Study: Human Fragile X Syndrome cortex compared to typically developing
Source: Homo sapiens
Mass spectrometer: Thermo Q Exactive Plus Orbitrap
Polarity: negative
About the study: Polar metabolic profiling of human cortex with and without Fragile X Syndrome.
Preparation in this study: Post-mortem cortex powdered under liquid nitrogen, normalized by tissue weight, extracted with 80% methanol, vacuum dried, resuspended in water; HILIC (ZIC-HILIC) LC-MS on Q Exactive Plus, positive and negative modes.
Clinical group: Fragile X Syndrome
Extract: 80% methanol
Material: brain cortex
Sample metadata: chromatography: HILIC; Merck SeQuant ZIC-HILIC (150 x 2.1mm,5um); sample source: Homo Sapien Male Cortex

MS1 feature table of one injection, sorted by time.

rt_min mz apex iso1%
8.27 88.042 1.7e5 -
8.27 399.132 1.4e5 16
8.27 145.050 1.2e5 -
8.27 145.005 9.5e4 -
8.27 145.078 8.9e4 -
8.27 368.109 7.7e4 25
8.27 145.042 7.5e4 -
8.27 436.165 6.5e4 -
8.27 360.011 4.7e4 -
8.27 137.060 4.5e4 -
8.27 206.163 3.9e4 -
8.27 245.089 3.4e4 -
8.27 166.065 3.3e4 -
8.27 393.034 3.1e4 -
8.28 241.012 4.5e4 -
8.28 669.341 3.0e4 26
8.28 445.148 3.0e4 -
8.30 337.089 2.1e5 16
8.30 257.078 1.8e5 19
8.30 216.051 1.5e5 -
8.30 188.045 1.5e5 -
8.30 299.025 1.4e5 5
8.30 174.076 1.2e5 -
8.30 139.983 1.2e5 -
8.30 429.170 1.0e5 -
8.30 98.006 8.8e4 -
8.30 228.081 8.7e4 -
8.30 319.027 6.6e4 -
8.30 192.033 6.5e4 -
8.30 191.055 5.4e4 -
8.30 86.023 5.0e4 -
8.30 99.055 5.0e4 -
8.30 472.179 4.7e4 -
8.30 88.003 4.1e4 -
8.30 187.108 3.8e4 -
8.30 356.150 3.7e4 -
8.30 275.089 3.0e4 -
8.30 356.051 2.9e4 -
8.30 415.127 4.8e4 17
8.30 305.064 3.0e4 -
